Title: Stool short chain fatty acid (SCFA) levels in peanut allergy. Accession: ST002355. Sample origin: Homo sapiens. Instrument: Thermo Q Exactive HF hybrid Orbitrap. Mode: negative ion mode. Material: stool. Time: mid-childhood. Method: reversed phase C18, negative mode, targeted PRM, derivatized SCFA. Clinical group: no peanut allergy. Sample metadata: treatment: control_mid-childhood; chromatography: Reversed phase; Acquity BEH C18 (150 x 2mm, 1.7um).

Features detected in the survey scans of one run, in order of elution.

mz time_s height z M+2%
459.1346 621 6.2e3 - -
198.9661 621 3.9e3 - -
465.1510 621 1.6e4 1 -
387.1350 621 5.3e3 - -
165.8936 621 4.2e3 - -
425.1642 622 8.1e3 - -
157.8716 622 5.9e3 - -
357.1558 622 5.2e3 - -
184.8953 622 5.1e3 - -
293.1796 622 4.1e3 - -
322.9046 622 4.1e3 - -
315.1605 622 4.7e3 - -
353.1432 622 4.3e3 - -
355.8620 623 4.2e3 - -
322.8934 623 4.1e3 - -
417.9254 623 4.1e3 - -
200.9327 623 3.9e3 - -
288.9534 623 4.3e3 - -
175.8866 623 4.1e3 - -
252.8834 623 4.0e3 - -
171.8312 623 5.8e3 - -
222.8989 623 4.8e3 - -
261.1890 624 5.7e3 - -
215.1650 624 5.5e3 - -
160.8919 624 3.9e3 - -
173.1176 624 1.5e4 - -
215.0510 624 1.4e4 - -
325.0801 624 7.8e3 - -
239.1287 624 4.0e3 - -
207.0507 624 3.9e3 - -
379.0801 625 7.4e3 - -
171.8311 625 5.2e3 - -
476.2074 625 4.2e3 - -
150.9460 625 4.5e3 - -
493.0731 625 4.5e3 - -
174.9257 625 4.4e3 - -
371.1901 625 6.9e3 - -
343.1588 626 4.0e3 - -
171.8310 626 6.4e3 - -
157.8714 626 4.6e3 - -
246.1639 626 4.5e3 - -
234.1580 626 4.2e3 - -
454.8502 626 4.0e3 - -
283.1012 626 3.9e3 - -
159.9383 626 4.2e3 - -
325.0772 626 4.1e3 - -
248.0800 626 4.0e3 - -
284.9248 626 3.9e3 - -
235.9907 627 9.2e3 - -
325.2893 627 8.2e3 - -
185.0062 627 4.1e3 - -
155.9306 627 4.0e3 - -
161.9128 627 3.9e3 - -
243.1601 628 2.6e4 1 -
196.9465 628 1.2e4 - -
235.8630 628 8.2e3 - -
171.8312 628 6.0e3 - -
484.2207 628 5.2e3 - -
466.8743 628 4.1e3 - -
327.2178 628 4.8e3 - -
157.8714 628 4.5e3 - -
213.9183 628 4.0e3 - -
334.1208 628 2.5e4 1 -
356.8880 629 4.9e3 - -
175.9680 629 4.8e3 - -
162.9816 629 4.8e3 - -
473.1153 629 4.7e3 - -
204.9365 629 4.5e3 - -
337.8889 629 4.1e3 - -
299.1866 629 8.7e3 - -
325.2883 629 8.4e3 - -
448.1138 629 7.7e3 - -
388.8590 629 4.3e3 - -
235.9902 629 9.0e3 - -
447.1274 630 9.7e3 - -
221.0817 630 7.7e3 - -
174.9965 630 5.8e3 - -
186.9334 630 4.0e3 - -
319.1553 630 7.3e3 - -
184.8951 630 4.6e3 - -
157.8716 630 5.5e3 - -
160.8919 630 4.1e3 - -
387.1149 630 3.9e3 - -
371.1901 631 6.8e3 - -
200.9327 631 4.0e3 - -
252.8835 631 4.3e3 - -
213.0554 631 4.0e3 - -
287.2230 631 4.6e3 - -
180.9298 631 4.2e3 - -
433.8369 631 4.9e3 - -
162.0188 632 5.5e3 - -
369.1379 632 7.1e3 - -
322.9046 632 4.5e3 - -
287.9128 632 3.9e3 - -
321.9429 633 3.9e3 - -
393.1358 633 7.8e3 - -
357.0936 633 5.8e3 - -
157.8713 633 5.5e3 - -
449.1232 634 8.8e3 - -
221.1181 634 7.3e3 - -
261.1890 634 4.9e3 - -
289.1060 634 1.3e4 - -
299.1600 634 5.0e3 - -
166.0138 634 4.1e3 - -
215.0095 635 2.0e4 - -
171.8310 635 5.5e3 - -
458.8620 635 4.7e3 - -
347.0571 635 5.2e3 - -
457.1847 635 1.6e4 1 -
387.1149 635 4.5e3 - -
259.8561 635 4.0e3 - -
369.8613 635 3.9e3 - -
235.8617 636 8.9e3 - -
325.0803 636 8.4e3 - -
357.2287 636 4.9e3 - -
210.9833 636 4.1e3 - -
226.9178 636 5.1e3 - -
157.8714 636 5.1e3 - -
160.9146 636 4.0e3 - -
228.9940 637 4.1e3 - -
369.1570 637 4.7e3 - -
165.8937 637 4.1e3 - -
171.8312 637 6.9e3 - -
351.0887 637 1.2e4 - -
250.1198 638 1.2e4 - -
285.0969 638 6.5e3 - -
201.9320 638 4.3e3 - -
343.1587 638 4.2e3 - -
185.0062 638 4.1e3 - -
290.1976 638 5.8e3 - -
327.8593 638 4.5e3 - -
305.1186 638 1.8e4 1 -
270.0887 638 1.6e4 - -
372.1759 638 1.3e4 1 -
419.1116 638 8.0e3 - -
325.2883 638 7.4e3 - -
157.8714 638 5.6e3 - -
185.0813 638 4.9e3 - -
445.8318 638 4.4e3 - -
237.9075 638 4.1e3 - -
227.1287 639 2.3e4 1 -
297.0472 639 6.3e3 - -
495.3180 639 1.2e4 - -
397.2234 639 6.6e3 - -
315.0581 639 6.1e3 - -
311.1326 640 1.4e4 - -
243.1601 640 1.4e4 - -
204.9365 640 4.6e3 - -
280.0441 640 1.1e4 - -
235.8609 640 8.9e3 - -
325.0792 640 8.1e3 - -
352.0918 640 7.2e3 - -
230.7662 640 3.9e3 - -
382.9931 641 1.1e4 - -
449.1199 641 7.4e3 - -
330.1098 641 6.8e3 - -
157.8715 641 5.9e3 - -
339.1815 641 4.4e3 - -
409.1328 641 4.2e3 - -
329.2335 641 4.1e3 - -
262.1199 641 1.7e4 - -
380.9951 641 1.4e4 - -
285.1015 641 4.6e3 - -
377.1588 641 4.4e3 - -
309.1711 641 2.3e4 1 -
265.1811 642 6.3e3 - -
366.8751 642 4.8e3 - -
248.0801 642 4.6e3 - -
157.8716 642 5.8e3 - -
171.8310 642 5.5e3 - -
257.8568 642 4.0e3 - -
174.9257 643 4.3e3 - -
186.9334 643 3.9e3 - -
207.1023 643 1.4e4 - -
196.9465 643 1.2e4 - -
312.8365 643 4.7e3 - -
327.8594 644 5.1e3 - -
319.0801 644 4.6e3 - -
378.8499 644 4.3e3 - -
235.8633 644 6.9e3 - -
362.1727 644 5.7e3 - -
325.0830 644 5.6e3 - -
268.8686 644 4.3e3 - -
322.0659 644 2.2e4 - -
235.9901 644 8.6e3 - -
274.8857 644 4.1e3 - -
255.1512 644 1.5e4 - -
325.2887 644 7.7e3 - -
152.0218 644 7.0e3 - -
343.1754 644 4.8e3 - -
433.8370 645 4.3e3 - -
342.1828 645 1.5e4 - -
397.0905 645 7.8e3 - -
171.8312 645 6.0e3 - -
211.0972 645 1.5e4 - -
229.1444 645 1.1e4 - -
382.8617 645 4.6e3 - -
283.9471 645 4.1e3 - -
239.1287 645 3.9e3 - -
323.9008 646 4.2e3 - -
341.1962 646 4.0e3 - -
277.9066 646 3.9e3 - -
336.8562 646 3.8e3 - -
251.1169 646 1.3e4 - -
235.8616 646 8.7e3 - -
422.1839 646 7.1e3 - -
157.8715 646 6.2e3 - -
368.0558 646 5.8e3 - -
322.8935 646 4.3e3 - -
296.1254 646 2.2e4 - -
347.0106 647 2.3e4 - -
349.0083 647 1.4e4 - -
411.1607 647 5.5e3 - -
287.2231 647 4.0e3 - -
463.0302 647 6.4e3 - -
328.1671 647 4.4e3 - -
352.0452 647 4.3e3 - -
315.1814 647 4.0e3 - -
334.8808 647 3.9e3 - -
357.1745 647 2.0e4 - -
318.1074 647 7.2e3 - -
159.1018 647 4.3e3 - -
385.8739 647 4.2e3 - -
436.1016 647 1.4e4 - -
318.0266 647 7.9e3 - -
436.2457 647 7.6e3 - -
345.2074 647 6.3e3 - -
174.9964 647 5.9e3 - -
322.9046 647 4.6e3 - -
379.9223 647 4.0e3 - -
266.1515 647 3.9e3 - -
235.9908 648 9.0e3 - -
454.8502 648 3.9e3 - -
232.7639 648 5.2e3 - -
410.8606 648 4.8e3 - -
358.1779 648 4.5e3 - -
241.1445 648 4.1e3 - -
299.1601 648 1.2e4 - -
324.8824 648 4.6e3 - -
171.8312 649 5.7e3 - -
237.9076 649 4.0e3 - -
314.1519 649 6.0e3 - -
273.9237 649 5.2e3 - -
254.9057 649 5.0e3 - -
323.1504 649 4.7e3 - -
246.1640 649 4.1e3 - -
445.1118 649 1.3e4 - -
330.9588 649 9.7e3 - -
235.8612 649 8.9e3 - -
157.8715 649 5.9e3 - -
185.1177 649 5.6e3 - -
341.1430 649 5.1e3 - -
473.1154 649 4.4e3 - -
215.0096 649 2.1e4 - -
171.8312 649 6.1e3 - -
226.9179 649 5.5e3 - -
185.0813 650 4.0e3 - -
483.3331 651 5.0e3 - -
175.8866 651 4.1e3 - -
185.0062 651 4.0e3 - -
160.9149 651 3.9e3 - -
374.2089 651 1.3e4 - -
213.9183 651 4.1e3 - -
343.0799 652 1.0e4 - -
350.0608 652 2.1e4 - -
272.0447 652 5.5e3 - -
244.1543 652 4.8e3 - -
445.0841 652 4.7e3 - -
256.8897 652 3.8e3 - -
187.1334 652 1.3e4 - -
299.0634 652 5.4e3 - -
355.8620 652 5.3e3 - -
299.1602 653 1.7e4 - -
171.8313 653 6.0e3 - -
307.0802 653 1.4e4 - -
419.1118 653 5.0e3 - -
454.8502 653 4.2e3 - -
351.1241 653 1.3e4 - -
356.2294 653 8.9e3 - -
305.1187 653 8.2e3 - -
437.8489 653 4.5e3 - -
297.0607 654 9.8e3 - -
278.1340 654 2.1e4 - -
324.1396 654 1.8e4 - -
422.1838 654 7.8e3 - -
236.1039 654 5.2e3 - -
314.1109 654 4.8e3 - -
377.1974 654 4.1e3 - -
392.1272 654 1.6e4 - -
341.1296 654 6.0e3 - -
317.8307 654 3.9e3 - -
235.8634 655 6.5e3 - -
325.0830 655 6.4e3 - -
385.1695 655 3.9e3 - -
362.0935 655 6.3e3 - -
271.1918 655 5.0e3 - -
297.2433 655 9.9e3 - -
325.2875 655 8.5e3 - -
481.0426 655 5.3e3 - -
321.1208 656 4.2e3 - -
183.9126 656 5.0e3 - -
481.1462 656 4.7e3 - -
275.1152 656 4.7e3 - -
157.8715 656 5.5e3 - -
413.1587 657 1.7e4 1 -
235.0976 657 4.8e3 - -
265.1424 657 1.9e4 - -
445.1121 657 4.4e3 - -
369.1380 658 5.1e3 - -
